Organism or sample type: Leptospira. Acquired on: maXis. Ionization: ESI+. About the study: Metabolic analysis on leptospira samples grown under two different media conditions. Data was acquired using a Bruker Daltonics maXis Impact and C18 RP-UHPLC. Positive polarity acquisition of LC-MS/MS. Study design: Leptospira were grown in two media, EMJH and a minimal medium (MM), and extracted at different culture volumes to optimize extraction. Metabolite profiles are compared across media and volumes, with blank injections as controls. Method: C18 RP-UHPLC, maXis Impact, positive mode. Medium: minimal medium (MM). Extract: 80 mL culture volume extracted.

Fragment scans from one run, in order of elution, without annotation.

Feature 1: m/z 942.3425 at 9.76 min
        m/z intensidade
-----------------------
   309.2929         999
   310.2969         220
   283.2762         129
   133.0915          89
   177.1209          48
   265.2646          44
   311.3021          37
    89.0628          33
   307.2756          30
   353.3239          28
    95.0895          23
   284.2795          22
   569.3406          20
   525.3134          20
   247.2533          20

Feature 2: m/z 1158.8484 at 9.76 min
        m/z intensidade
-----------------------
   309.2928         999
   307.2776         210
   310.2964         196
   283.2762         160
   133.0917         105
    89.0640          58
   177.1199          53
   308.2793          42
  1158.8356          41
  1156.8318          37
   284.2796          35
   311.3020          35
  1155.8231          28
   265.2644          26
  1157.3302          25
   281.2600          21
   335.3093          21

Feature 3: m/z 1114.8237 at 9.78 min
        m/z intensidade
-----------------------
   309.2931         999
   307.2773         211
   310.2966         201
   283.2763         146
   133.0926          89
   308.2805          53
    89.0637          48
   177.1203          47
  1114.8138          38
   311.3049          37
   265.2654          35
  1112.7957          31
  1111.7852          28
   281.2618          27
   353.3228          26
  1112.2986          25
  1113.3037          24

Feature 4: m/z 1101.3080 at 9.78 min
        m/z intensidade
-----------------------
   309.2931         999
   283.2765         278
   310.2968         250
   307.2775         137
   133.0919         124
   281.2609         119
   284.2792          75
   177.1200          61
   311.3055          53
    89.0629          51
   265.2639          38
   308.2809          34
    87.0472          27
   353.3201          27
  1101.3162          27
   481.2822          25
   175.1058          23
   323.2742          21

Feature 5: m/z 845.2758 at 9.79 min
        m/z intensidade
-----------------------
   309.2926         999
   283.2768         307
   310.2955         189
   133.0923         105
   307.2763          75
   281.2608          71
   841.5953          65
   284.2801          60
   311.3038          52
   265.2645          43
    89.0632          39
   184.0827          35
   525.3093          32
   569.3370          30
   841.9257          29
   177.1203          28
   841.2550          26
   121.1057          26
   657.3948          25
   353.3216          24
   135.1225          23
    95.0905          23

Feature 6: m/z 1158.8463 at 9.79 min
        m/z intensidade
-----------------------
   309.2930         999
   307.2771         236
   310.2964         226
   283.2757         190
   133.0917         112
   177.1195          59
    89.0636          52
   308.2809          52
  1158.8485          48
   284.2792          44
   311.3031          38
  1156.8231          35
  1157.3318          33
  1155.8140          26
   281.2618          25
   353.3223          25
   265.2654          24
  1156.3784          22
  1155.3118          20
  1156.3381          20

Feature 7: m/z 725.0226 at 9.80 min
        m/z intensidade
-----------------------
    87.0475         999
   184.0810         751
   309.2931         733
   203.1380         235
   117.0968         197
   175.1407         171
   311.3071         121
   310.2950         114
   145.0925         105
   200.1317         100
   133.0935          97
   261.1852          96
   339.3394          91
   204.1395          88
   233.1854          78
   157.1287          73
   721.5011          70
   704.4996          64
   542.5082          63
   146.9880          62
   341.2069          58
   533.3497          57

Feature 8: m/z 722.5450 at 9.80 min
        m/z intensidade
-----------------------
   184.0822         999
    87.0475         961
   309.2938         662
   117.0953         325
   203.1377         240
   579.5547         223
   578.5415         206
   185.0860         171
   310.2973         138
   261.1801         124
   720.5352         116
   186.0840         110
   200.1298         109
   145.0914         106
   580.5651         104
   719.5219          96
   577.5470          88
   720.0290          86
   175.1406          83
   133.0908          70
    81.0352          68
   339.3413          65

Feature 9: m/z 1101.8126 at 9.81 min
        m/z intensidade
-----------------------
   309.2928         999
   283.2761         290
   310.2965         221
   307.2770         146
   133.0921         128
   281.2599         113
   177.1217          68
    89.0639          61
   284.2805          55
   311.3057          54
  1101.8036          44
   265.2648          41
   353.3215          34
   308.2805          32
   335.3100          26
   282.2648          23
   109.1063          22

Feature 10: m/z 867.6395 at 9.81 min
        m/z intensidade
-----------------------
   309.2925         999
   310.2958         224
   283.2766         100
   133.0918          83
   307.2768          74
   265.2644          59
    89.0629          36
   177.1195          35
   311.3029          33
   569.3375          28
   525.3042          26
   135.1225          25
   308.2810          24
   613.3669          23
   833.5926          21

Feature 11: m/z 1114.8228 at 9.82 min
        m/z intensidade
-----------------------
   309.2927         999
   307.2767         235
   310.2963         221
   283.2760         127
   133.0919         109
   308.2808          54
    89.0638          53
   177.1199          52
  1114.8187          43
   311.3032          38
   281.2594          35
  1113.2987          34
  1112.7914          34
   265.2660          30
   353.3201          28
   284.2781          27
  1111.7806          21
  1111.2894          20
  1112.3246          20

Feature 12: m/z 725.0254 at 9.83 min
        m/z intensidade
-----------------------
    87.0477         999
   184.0822         517
   309.2929         401
   203.1387         315
   175.1414         158
   261.1823         142
   117.0962         125
   310.2993         116
   233.1857         107
   200.1345          83
   133.0916          79
   311.3085          76
   145.0935          71
   339.3415          63
   533.3507          62
   157.1307          59
   457.2975          59
   359.2267          58
   417.2621          58
   319.2275          57
   475.3140          57
    99.0823          56

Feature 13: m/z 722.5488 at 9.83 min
        m/z intensidade
-----------------------
    87.0482         999
   184.0818         889
   309.2961         563
   203.1374         246
   579.5612         245
   117.0962         225
   185.0849         193
   578.5510         185
   233.1887         142
   175.1408         132
   719.5237         130
   200.1314         119
   310.2932         112
   261.1795          90
   339.3408          88
   580.5678          87
   542.5150          81
   707.4901          79
   157.1298          78
   204.1391          71
   319.2281          69
   341.2119          69

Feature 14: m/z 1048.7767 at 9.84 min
        m/z intensidade
-----------------------
   309.2934         999
   310.2970         255
   283.2765         248
   307.2772         147
   133.0919         121
  1047.2576          71
   311.3056          64
   177.1208          56
  1046.7467          55
    89.0635          51
   265.2643          42
   281.2608          40
   284.2802          38
   308.2816          33
   481.2858          24
   437.2592          22
  1045.7404          22
   393.2289          22
   349.1988          22
   525.3091          22
   323.2723          21

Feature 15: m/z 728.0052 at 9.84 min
        m/z intensidade
-----------------------
   728.0049         999
   184.0823         870
    87.0482         477
   309.2936         397
   203.1379         141
   339.3423         118
   725.5156         110
   311.3051          87
   417.2611          81
   704.4965          80
   475.3080          80
   200.1299          68
   261.1843          64
   310.2986          62
   725.5643          59
   705.0079          56
   145.0927          53
   726.0146          51
   359.2209          48
   399.2560          46
   533.3557          46
   229.1531          44

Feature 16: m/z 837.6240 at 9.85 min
        m/z intensidade
-----------------------
   309.2942         999
   310.2962         203
   283.2766         127
   184.0837         120
   133.0936          75
   307.2785          59
   265.2643          55
   311.3031          48
   834.6309          35
   525.3137          28
    89.0637          27
   135.1230          27
   146.9882          27
   281.2613          26
    95.0912          25
   177.1196          22
   284.2825          21
   481.2870          21

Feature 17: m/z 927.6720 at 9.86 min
        m/z intensidade
-----------------------
   309.2942         999
   310.2979         216
   283.2769         169
   133.0927          84
   265.2653          44
   177.1212          43
   311.3040          41
    89.0627          39
   284.2812          32
   307.2802          23
   569.3424          22
   481.2850          21
   135.1239          20
   353.3202          20

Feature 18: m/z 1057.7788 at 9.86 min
        m/z intensidade
-----------------------
   309.2942         999
   283.2774         244
   310.2974         192
   133.0926         134
   307.2792         104
   281.2623          94
   177.1210          64
   284.2808          60
   311.3058          46
    89.0640          44
   265.2648          43
   323.2742          36
   308.2796          25
   353.3232          25
   481.2887          21
   282.2664          20

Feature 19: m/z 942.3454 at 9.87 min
        m/z intensidade
-----------------------
   309.2939         999
   310.2981         224
   283.2763         111
   133.0929          96
   177.1203          47
   265.2668          47
    89.0638          40
   284.2819          35
   311.3058          29
   307.2807          23
   353.3235          22
   525.3111          22
   481.2904          21

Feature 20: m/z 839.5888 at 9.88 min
        m/z intensidade
-----------------------
   309.2862         999
   310.2902         163
   283.2693         150
   184.0778         116
   133.0898          71
   307.2722          62
   311.2961          50
    89.0620          46
   265.2613          44
   177.1165          36
   284.2726          35
    95.0875          35
   281.2536          32
   109.1049          28
   569.3318          27
   135.1206          26
   123.1185          23
   525.2982          21
   481.2698          21

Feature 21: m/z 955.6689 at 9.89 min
        m/z intensidade
-----------------------
   309.2868         999
   310.2901         176
   283.2701         115
   133.0891          79
   311.2975          43
   177.1169          42
    89.0610          41
   265.2603          41
   307.2705          38
   353.3126          28
   613.3539          23
   281.2551          21
   284.2738          21
   323.2651          20

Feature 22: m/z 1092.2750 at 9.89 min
        m/z intensidade
-----------------------
   309.2867         999
   310.2903         206
   307.2709         186
   283.2710         158
   133.0892         100
  1090.7537          65
    89.0620          60
   177.1174          59
   311.2987          49
   308.2756          36
   265.2580          36
   281.2526          32
  1092.2732          30
  1089.2467          28
   284.2749          26
   481.2775          25
   353.3159          25
   525.2969          24
   701.4962          23

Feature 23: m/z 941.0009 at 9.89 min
        m/z intensidade
-----------------------
   309.2865         999
   310.2898         242
   283.2703         115
   133.0894          92
   265.2589          53
    89.0616          38
   177.1170          33
   311.2958          33
   307.2711          32
   353.3124          32
   481.2713          21
   569.3292          20

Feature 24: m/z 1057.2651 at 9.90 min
        m/z intensidade
-----------------------
   309.2871         999
   283.2702         270
   310.2906         205
   307.2719         113
   133.0897         110
   281.2541         101
   284.2758          66
   311.2973          55
    89.0617          52
   177.1169          50
  1057.2571          32
   323.2654          29
   308.2765          26
   265.2581          26
   282.2595          25
    87.0460          24
   353.3134          23
   321.2492          23

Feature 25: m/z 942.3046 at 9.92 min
        m/z intensidade
-----------------------
   309.2797         999
   310.2832         203
   283.2649         111
   133.0871          86
    89.0600          38
   265.2535          37
   177.1127          36
   307.2640          24
   525.2861          21

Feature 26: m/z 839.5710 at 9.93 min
        m/z intensidade
-----------------------
   309.2803         999
   283.2634         189
   310.2840         186
   184.0743          92
   133.0860          80
   307.2632          55
   265.2522          52
    89.0606          44
   311.2903          36
   177.1123          32
    95.0861          28
   284.2708          27
   569.3160          26
   525.2919          25
   135.1179          22
   247.2426          21
   109.1017          20

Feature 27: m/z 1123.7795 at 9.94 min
        m/z intensidade
-----------------------
   309.2812         999
   283.2657         348
   307.2655         222
   310.2846         213
   133.0875         123
   281.2496         110
   177.1131          79
   284.2694          61
    89.0601          56
   569.3179          38
   308.2688          38
   481.2639          36
   311.2935          35
   525.2925          31
  1123.7827          30
   265.2543          29
   353.3058          27
   282.2529          27
   701.4872          24
  1120.7357          21
  1121.3037          21
   323.2582          20

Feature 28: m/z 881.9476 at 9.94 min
        m/z intensidade
-----------------------
   309.2811         999
   310.2845         232
   283.2664         151
   307.2660         119
   133.0867         102
   284.2684          46
    89.0604          43
   177.1147          42
   265.2536          40
   855.9045          32
   613.3471          30
   657.3685          29
   569.3141          28
   311.2931          27
   525.2847          25
   135.1185          25
   393.2144          24
   109.1021          23
   308.2675          21
   613.4249          20

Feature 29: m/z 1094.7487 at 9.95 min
        m/z intensidade
-----------------------
   309.2812         999
   283.2652         226
   310.2841         226
   307.2658         185
   133.0875         112
  1094.7395          94
   281.2501          56
   177.1135          52
    89.0602          50
   311.2907          50
  1091.2408          47
  1092.7622          44
   284.2678          38
  1091.7404          38
   265.2553          37
   308.2696          35
  1092.2588          32
  1090.7299          26
   613.4306          26
   353.3060          25
   525.2927          23
   131.0717          23

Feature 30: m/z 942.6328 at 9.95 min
        m/z intensidade
-----------------------
   309.2811         999
   310.2849         223
   283.2660         121
   133.0869          75
    89.0598          41
   265.2550          38
   311.2917          37
   284.2675          29
   177.1149          29
   307.2632          26
   353.3094          21
